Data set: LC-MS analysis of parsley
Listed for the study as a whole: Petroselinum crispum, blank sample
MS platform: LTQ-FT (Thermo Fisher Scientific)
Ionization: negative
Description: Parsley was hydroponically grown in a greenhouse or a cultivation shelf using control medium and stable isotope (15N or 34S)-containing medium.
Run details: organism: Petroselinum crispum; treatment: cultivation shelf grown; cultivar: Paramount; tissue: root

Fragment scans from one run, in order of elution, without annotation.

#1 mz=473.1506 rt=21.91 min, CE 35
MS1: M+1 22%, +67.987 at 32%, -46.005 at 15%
Ion m/z	Relative
470.4121	58
470.3453	53
460.7565	59
408.8283	100
408.7752	45
404.9184	39
394.8519	59
325.1778	69
305.8916	65
305.8603	55
229.7579	64
212.1094	57
212.0990	42
176.9538	48
176.9359	65
125.9368	50
125.9256	47

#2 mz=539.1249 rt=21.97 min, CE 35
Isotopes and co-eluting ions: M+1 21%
Ion m/z	Relative
524.4730	51
524.2083	44
520.2184	33
520.1456	37
518.8400	75
518.4730	98
516.9788	73
516.8589	45
516.7347	39
503.1106	46
503.0735	42
502.8263	31
482.1066	76
481.9968	32
481.7723	31
481.5675	37
481.1417	100
479.8546	97
470.9262	37
470.7044	35
466.2256	33
466.0781	31
464.0737	61
429.4670	34
370.3718	32
356.9878	34
328.0325	39
325.1601	83
314.2036	32
307.0963	55
265.8978	55
246.0643	37
246.0129	44
176.9913	32
176.9713	44
160.1726	56

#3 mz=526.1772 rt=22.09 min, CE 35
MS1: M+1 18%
Ion m/z	Relative
519.8314	16
519.5985	27
519.2173	100
518.4641	38
517.4775	19
517.1548	20
516.9796	62
516.8078	27
516.7244	29
516.6044	14
516.3555	14
510.8909	17
506.9292	15
506.7628	18
483.0749	50
482.1025	39
481.1374	62
479.2099	28
479.1039	13
408.8424	13
408.6707	17
404.4728	18
396.1550	14
396.1262	15
325.1689	28
322.0345	16
322.0181	16
316.1378	16
256.0461	14
246.7507	12
200.1243	16
163.8641	35
139.8967	19

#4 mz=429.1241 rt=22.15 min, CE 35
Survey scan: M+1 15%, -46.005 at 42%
Ion m/z	Relative
423.3455	8
423.2240	7
417.9392	8
398.0700	6
398.0183	8
397.9554	6
397.9277	8
397.7805	9
397.6971	6
397.6519	9
383.1567	30
383.0974	23
381.2285	6
341.1121	15
339.1300	100
332.3796	6
332.3273	6
332.2477	6
325.1457	14
306.7120	6
290.2524	6
265.1594	7
265.0790	7

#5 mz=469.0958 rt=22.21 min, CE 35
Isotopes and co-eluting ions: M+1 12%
Ion m/z	Relative
448.3884	31
448.2620	42
390.2618	33
339.1306	100
323.4022	25
293.2541	32
255.2662	39
255.2440	26
239.1112	36
239.0993	35
239.0537	28
231.2366	41
231.1583	26
231.1318	51
194.0387	26
194.0347	28
194.0023	27
166.8467	24
166.8426	36
165.8719	29
165.8585	28
161.9475	31
161.9308	31
151.1279	27
124.9751	23
124.9653	22
124.9572	39
120.9111	26
120.9080	27
120.8974	32

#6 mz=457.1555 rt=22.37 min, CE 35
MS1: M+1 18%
Ion m/z	Relative
448.4345	100
381.8569	45
381.8065	39
291.9072	55
278.7982	49
222.7485	38
204.9723	42
204.9667	40
194.0595	81
191.2364	39
183.0148	41
179.9514	50
173.1450	78
164.9706	43
164.9630	38
164.9513	37
164.9426	54
157.9218	42
152.1993	52
149.0298	76
149.0132	43

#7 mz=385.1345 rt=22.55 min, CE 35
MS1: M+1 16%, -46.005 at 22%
Ion m/z	Relative
340.1334	11
339.1294	100

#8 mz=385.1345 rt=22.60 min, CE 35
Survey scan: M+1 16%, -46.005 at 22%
Ion m/z	Relative
382.7625	2
341.4171	1
341.1349	26
341.1088	100
340.1339	3
339.1305	2
263.2227	2
261.9410	1
133.0805	1
119.0955	1
113.9292	1

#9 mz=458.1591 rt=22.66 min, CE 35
Ion m/z	Relative
449.9505	62
444.0270	52
395.4508	83
395.3664	75
367.2222	61
367.1394	63
367.1012	50
365.8980	51
355.9739	60
345.3424	47
345.2915	78
261.2904	71
261.2501	45
249.2835	46
249.2380	100
209.1254	58
162.1125	55

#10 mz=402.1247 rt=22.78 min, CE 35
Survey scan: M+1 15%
Ion m/z	Relative
291.9086	58
291.8245	66
291.7773	65
253.3189	72
213.8605	81
213.8300	62
208.1920	61
200.9174	80
194.8894	68
194.8459	100
188.8171	67
188.8035	62
181.9967	57
154.8967	58
154.8877	57
153.1462	63
153.0988	57
153.0909	88
151.9800	57
151.9668	69
144.1224	87
144.1136	57
144.1047	62
118.8337	64
112.9528	54

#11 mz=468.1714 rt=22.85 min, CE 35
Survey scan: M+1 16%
Ion m/z	Relative
466.1401	62
448.2668	97
448.1668	65
439.7645	100
436.6921	46
393.1234	46
393.0740	76
388.0352	63
369.0628	85
356.0607	51
355.9653	59
327.7227	99
325.1406	58
272.3099	47
238.8432	58
228.2347	59
228.1378	58
210.1227	52
210.1043	86
183.2200	43
152.8510	49
143.9972	40

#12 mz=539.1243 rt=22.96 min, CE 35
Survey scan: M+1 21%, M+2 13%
Ion m/z	Relative
519.3020	14
519.2180	100
519.0905	14
518.8421	36
516.9816	99
508.3370	15
483.0751	38
479.8514	40
456.6756	16
456.4051	16
452.6605	19
438.1606	16
438.0938	17
425.2952	21
425.1935	37
417.1120	18
417.0609	14
399.2979	15
398.9853	14
359.7889	22
347.2596	15
347.2326	16
347.1977	15
347.1358	16
318.1155	14
318.0553	23
317.9847	19
262.2112	20
258.7969	22
245.8591	15
212.9862	19
212.9592	14
212.9477	14
193.8036	16
153.8753	24
136.0676	23

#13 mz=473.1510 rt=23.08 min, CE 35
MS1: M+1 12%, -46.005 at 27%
Ion m/z	Relative
397.0573	63
356.9731	67
345.3924	46
344.9621	70
344.9203	45
344.8736	57
344.7913	44
313.1463	100
251.2671	66
251.2383	42
120.1212	49
120.0394	43

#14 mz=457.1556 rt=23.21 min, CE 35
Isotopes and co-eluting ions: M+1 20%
Ion m/z	Relative
328.2386	74
309.1094	61
309.0818	60
214.7931	100
197.9651	72
197.9581	58
197.9040	51
191.9761	59
191.9631	69
181.1550	90
181.0872	53
169.2171	52
169.2099	58
153.1706	56
146.9276	74
139.1529	73
130.9877	59
130.9817	69

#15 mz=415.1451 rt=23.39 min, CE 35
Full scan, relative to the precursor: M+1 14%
Ion m/z	Relative
402.3092	6
402.2888	5
402.2246	5
369.1408	100
369.0110	6
339.1652	4
339.1313	21
336.1934	4
336.1327	4
325.1325	9
325.1099	4
236.1481	7
208.1096	4
169.2180	5
169.2141	4
169.1960	4
163.8029	4
155.9470	5
152.9607	5
137.0759	4
130.9103	7
128.0457	4

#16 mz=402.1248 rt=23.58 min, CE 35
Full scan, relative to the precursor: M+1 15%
Ion m/z	Relative
396.6812	37
389.1959	35
389.1137	58
325.2847	55
325.2234	41
325.1714	35
307.3571	55
307.0879	100
296.9805	58
296.1837	55
286.8060	50
272.1012	37
272.0852	47
272.0207	57
244.2474	41
172.1678	41
130.9124	46
130.9028	31
110.9702	41
110.9643	41
107.0565	32
107.0540	33

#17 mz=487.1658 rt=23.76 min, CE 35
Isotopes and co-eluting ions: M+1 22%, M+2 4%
Ion m/z	Relative
485.1999	51
481.2024	37
481.1332	55
450.5173	100
441.3976	83
379.7222	40
368.4529	39
327.7303	44
293.1606	50
292.0417	58
280.1754	44
256.2325	48
245.1600	51
245.1368	65
245.1185	49
245.0866	55
245.0669	41
241.9856	37
232.2659	84
222.7983	35
201.9405	54
201.9277	45

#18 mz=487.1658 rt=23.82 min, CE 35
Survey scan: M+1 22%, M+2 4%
Ion m/z	Relative
483.1504	48
483.0785	100
482.9899	31
481.2455	60
481.1411	83
480.5037	75
479.2152	42
445.2099	42
436.9240	32
425.1864	38
397.8587	31
397.8073	30
325.1639	47
325.1324	32
236.2843	31
234.7738	40
234.7611	44
183.8397	28
181.9135	28
181.9013	51
147.0152	30
141.0937	30
125.9801	31
122.0138	29
122.0059	25

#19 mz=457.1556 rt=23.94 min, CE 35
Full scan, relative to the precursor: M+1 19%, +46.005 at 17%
Ion m/z	Relative
437.5213	94
356.3485	68
356.1855	65
257.7935	69
208.2436	78
169.8946	100
167.1422	60
142.9013	86
139.9410	63
139.9357	65
139.9189	64
139.1435	69

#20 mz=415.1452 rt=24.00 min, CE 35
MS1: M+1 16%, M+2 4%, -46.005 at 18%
Ion m/z	Relative
370.1433	100
370.0727	17
284.1106	12
191.0799	13
191.0586	9
188.1217	11
182.8192	9
182.7928	8
178.8248	12
177.1792	14
149.9758	9
144.9821	9
144.9623	9
119.9535	10
119.9506	8
119.9381	12
117.1530	9
117.1396	9
110.9067	10
106.1131	11

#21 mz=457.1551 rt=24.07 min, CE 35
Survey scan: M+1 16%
Ion m/z	Relative
400.7446	7
400.6744	6
396.3552	6
378.8844	7
378.7202	8
364.9013	6
355.3918	9
351.9549	6
349.0409	7
341.1089	100
321.1558	8
318.9506	6
314.2990	7
270.9843	7
270.9558	13
261.9606	7
258.7945	9
215.1043	6
152.1695	9
140.9752	9
137.9877	7
136.1209	12
136.0952	6
133.0346	7
133.0242	6
132.8235	6
128.8646	6
128.1322	8
128.1281	6

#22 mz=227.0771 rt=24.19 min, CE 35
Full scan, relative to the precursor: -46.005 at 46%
Ion m/z	Relative
181.0717	100

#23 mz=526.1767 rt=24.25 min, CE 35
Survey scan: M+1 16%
Ion m/z	Relative
518.4694	92
516.9257	53
504.4955	37
482.1024	44
482.0148	39
481.2083	32
481.1354	100
480.8855	48
449.3007	47
449.2690	33
449.1987	30
448.8081	75
403.9311	34
384.2681	28
384.0346	43
359.6992	44
304.2973	34
300.3422	31
300.2882	39
255.0444	38
191.9015	31
191.8836	40
184.2019	34
154.0312	45
142.0317	27

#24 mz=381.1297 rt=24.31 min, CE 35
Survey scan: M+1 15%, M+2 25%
Ion m/z	Relative
363.1202	23
348.3398	5
337.1435	8
315.2017	4
307.1030	4
306.9897	3
261.0880	100
209.0152	3
208.9780	5
191.9464	4
191.9414	3
190.0077	9
163.1928	4
149.8668	4
133.9275	4
133.9160	3
133.8965	3
111.0402	4

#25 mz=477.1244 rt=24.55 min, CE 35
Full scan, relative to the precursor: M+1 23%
Ion m/z	Relative
457.8816	47
455.4035	42
455.2174	36
450.0253	47
449.9354	44
448.2647	100
443.2679	45
425.1971	97
406.6675	56
396.1007	47
345.4088	54
342.0426	47
338.1666	35
338.1383	36
309.2198	34
309.2072	35
297.3153	35
231.8859	44
216.8923	47
216.8446	34
178.7971	44
169.0114	38
131.8273	36

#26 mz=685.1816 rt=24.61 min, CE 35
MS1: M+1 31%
Ion m/z	Relative
677.0233	16
673.2322	24
671.9792	17
667.1752	100
625.1769	8
614.7465	33
614.1812	30
612.6487	20
610.5759	23
591.7559	7
591.4872	7
581.1414	19
563.8362	19
562.9590	33
560.5002	7
560.3290	15
552.7716	9
552.4818	7
549.2772	8
539.1299	19
538.8655	10
532.3879	6
532.3332	7
521.1158	34
520.9582	7
520.7817	6
519.2178	37
516.9788	13
516.2421	9
499.7400	7
458.3237	11
426.9897	6
325.1584	15
325.0123	8
236.8177	10
209.1302	8

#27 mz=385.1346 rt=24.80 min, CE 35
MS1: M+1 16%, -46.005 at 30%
Ion m/z	Relative
340.1338	11
339.1298	100

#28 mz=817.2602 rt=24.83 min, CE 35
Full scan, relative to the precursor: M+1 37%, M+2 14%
Ion m/z	Relative
815.5059	16
675.7623	44
674.4981	36
673.2348	51
615.4916	25
615.2933	16
615.1823	15
614.7458	62
610.5750	53
610.3680	20
563.8420	48
562.5352	25
562.0778	100
562.0090	21
552.7527	49
543.7808	19
519.2205	35
518.8400	26
517.7234	99
517.5793	19
517.4482	16
517.0444	18
516.9798	72
502.9584	17
493.3832	16
490.2177	22
482.7473	23
482.4210	25
476.1998	22
449.2537	16
421.2780	18
394.8305	28
379.8390	21
340.1151	23
259.1876	19
229.0278	16

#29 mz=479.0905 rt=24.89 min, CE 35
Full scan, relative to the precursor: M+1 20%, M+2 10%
Ion m/z	Relative
463.0766	9
463.0132	2
462.0857	22
444.7126	3
437.0979	46
436.1051	100
435.8847	3
435.1020	7
415.3400	4
415.1371	14
414.1352	66
413.2075	4
413.1313	46
402.1168	18
401.1139	10
401.0656	2
396.1241	7
386.9993	4
381.1040	4
381.0745	4
371.1471	7
370.1453	49
369.8450	3
369.1417	42
369.0390	3
358.1302	10
358.1041	3
357.1242	6
351.1310	5
351.0526	6
326.2244	3
326.1165	3
326.0725	3
214.2483	4
197.0567	15
153.0694	2

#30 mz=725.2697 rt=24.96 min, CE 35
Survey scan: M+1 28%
Ion m/z	Relative
623.6459	19
614.7484	100
612.2320	18
610.5746	38
601.7056	14
585.7120	19
551.1005	13
549.0256	13
525.3878	19
525.1791	15
519.2166	97
518.8422	39
518.4716	46
517.9704	14
517.7235	74
517.6071	14
517.0526	15
516.9806	75
513.0732	16
509.9354	17
502.5595	22
502.5052	14
502.3445	19
494.2886	27
464.8413	16
435.9826	14
398.1474	14
330.1972	18
330.1187	14
329.2284	14
325.2476	17
325.1508	29
292.3643	16
263.8863	12
218.2608	22
217.0174	14

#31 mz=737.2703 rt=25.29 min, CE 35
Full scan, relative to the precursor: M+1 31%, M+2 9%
Ion m/z	Relative
694.7829	21
694.4962	21
677.0293	76
675.7582	51
671.9855	32
612.6548	89
612.3220	20
610.5800	65
610.0554	24
564.2817	31
562.0807	100
561.6318	33
560.4554	33
560.3257	72
559.8785	28
557.1609	20
546.3005	23
543.9279	36
542.7486	22
519.2187	86
518.4814	30
517.7191	98
517.5948	20
516.9792	82
484.1904	30
483.0768	38
465.8545	21
412.7947	20
412.4268	21
412.2600	27
397.1364	69
397.0748	25
317.2085	20
293.7895	21
267.8446	30
237.0629	24

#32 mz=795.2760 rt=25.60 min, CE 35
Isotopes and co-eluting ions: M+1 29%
Ion m/z	Relative
789.6566	37
750.2122	36
747.0948	66
728.9980	16
728.4273	16
677.0303	33
673.2257	26
660.0383	16
645.5115	16
638.4304	19
614.7403	25
612.6577	55
570.4517	22
564.4126	16
563.8323	38
561.2011	60
561.1210	17
560.3298	49
552.7607	54
552.6909	21
531.3031	16
518.8432	39
518.3940	17
518.0895	26
517.7243	100
516.9798	37
516.7605	20
516.6101	17
497.5044	20
483.7260	39
482.1010	35
448.2655	24
447.6907	15
415.8021	20
231.9442	14
227.2830	17

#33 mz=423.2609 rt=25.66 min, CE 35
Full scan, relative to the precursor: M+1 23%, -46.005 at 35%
Ion m/z	Relative
393.0724	45
390.4080	35
336.0640	83
336.0380	31
322.0544	34
321.8248	28
308.1629	100
299.1161	31
288.9493	38
288.9321	36
267.0701	67
225.2818	53
207.8166	31
191.8578	62
189.1119	35
163.1400	27
162.0835	47
133.0994	33
133.0874	51
133.0830	29
123.0460	37
123.0428	34
123.0367	30
105.9805	34
105.9730	35

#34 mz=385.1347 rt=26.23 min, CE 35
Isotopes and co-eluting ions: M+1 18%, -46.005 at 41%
Ion m/z	Relative
339.1299	100
338.8245	2
309.8386	2
295.0011	2
294.0985	14
252.1149	6
191.0914	2
188.8022	3
188.7899	2
175.8867	3
174.0567	6
159.0338	2

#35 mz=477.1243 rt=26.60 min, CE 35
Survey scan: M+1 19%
Ion m/z	Relative
460.0497	100
459.5139	1
459.1819	2
458.4732	1
449.6666	3
444.0698	6
442.0387	11
434.1350	2
434.0688	3
432.0540	7
428.9880	3
426.0619	10
416.0600	5
413.0704	1
413.0127	1
412.1004	38
398.0512	4
394.1453	1
394.0899	65
393.4643	1
382.0720	14
381.9055	2
376.0825	3
368.1922	1
368.1105	7
366.0949	13
354.0764	3
350.0997	24
338.0825	4
260.1814	1
251.8649	2
248.8816	1
241.1874	1
212.1526	2
203.8446	2
196.0255	6

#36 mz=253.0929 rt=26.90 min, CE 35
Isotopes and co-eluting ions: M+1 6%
Ion m/z	Relative
226.9231	7
226.8785	4
207.0874	21
207.0617	4
207.0096	85
206.9912	100
206.9669	4
206.9328	4
203.8765	5
193.1648	8
172.0210	5
161.1872	6
136.0722	4
135.8921	4
122.8965	5
93.9874	4
93.9834	5
82.1097	4
70.9055	4
59.9708	4
56.0315	5

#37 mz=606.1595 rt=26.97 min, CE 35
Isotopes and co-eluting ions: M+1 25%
Ion m/z	Relative
601.5716	4
601.1521	4
588.1544	30
563.8384	16
562.9558	15
562.8265	4
561.6396	10
561.2015	12
560.8754	5
520.7211	12
518.8428	8
518.0062	4
517.8578	5
516.9819	11
483.7245	12
483.0735	7
481.1349	13
480.1745	6
477.1206	40
444.1093	36
422.0570	4
361.3757	4
333.1117	7
333.0652	17
325.1614	8
299.8641	4
280.2983	4
280.2007	4
272.0892	92
272.0515	4
269.9909	7
254.2033	6
254.0786	100
210.0889	16
210.0608	4
173.9421	4

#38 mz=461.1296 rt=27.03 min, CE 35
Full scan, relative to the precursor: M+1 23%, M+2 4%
Ion m/z	Relative
443.1198	16
417.1407	100
285.0983	8
161.0457	2

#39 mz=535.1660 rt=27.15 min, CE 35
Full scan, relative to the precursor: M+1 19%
Ion m/z	Relative
520.9791	8
519.2127	20
518.8444	14
518.4638	17
517.3565	14
517.1821	8
517.0718	93
516.9758	11
516.8572	7
516.6132	7
516.2289	14
505.7994	6
502.0721	11
501.0921	13
483.7217	20
483.1737	6
483.0825	61
482.7652	6
482.4245	8
473.0815	35
469.1218	32
456.4099	6
451.1121	100
450.5035	8
450.2168	6
439.0979	17
439.0420	8
433.1026	16
425.3828	10
423.1166	23
407.1208	39
303.2761	6
291.3415	10
227.8212	9
219.7708	6
167.1992	7

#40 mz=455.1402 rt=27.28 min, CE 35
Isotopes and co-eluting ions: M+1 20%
Ion m/z	Relative
434.5316	2
421.9013	2
417.8272	3
417.7414	2
416.0689	2
415.8043	2
415.7539	2
411.1515	100
407.8296	2
373.3938	2
339.1298	12
339.0597	2
338.8013	3
338.6734	2
316.3864	2
316.2631	2
311.0180	2
307.0895	2
307.0764	2
268.9591	2
245.1303	2
240.8417	2
240.7715	2
217.2144	2
210.8536	2
204.2151	2
194.0582	2
157.0576	2
152.9402	2
144.1406	2
144.1252	2
141.9820	3
137.1772	2
133.1728	2
131.9281	2
131.9153	2
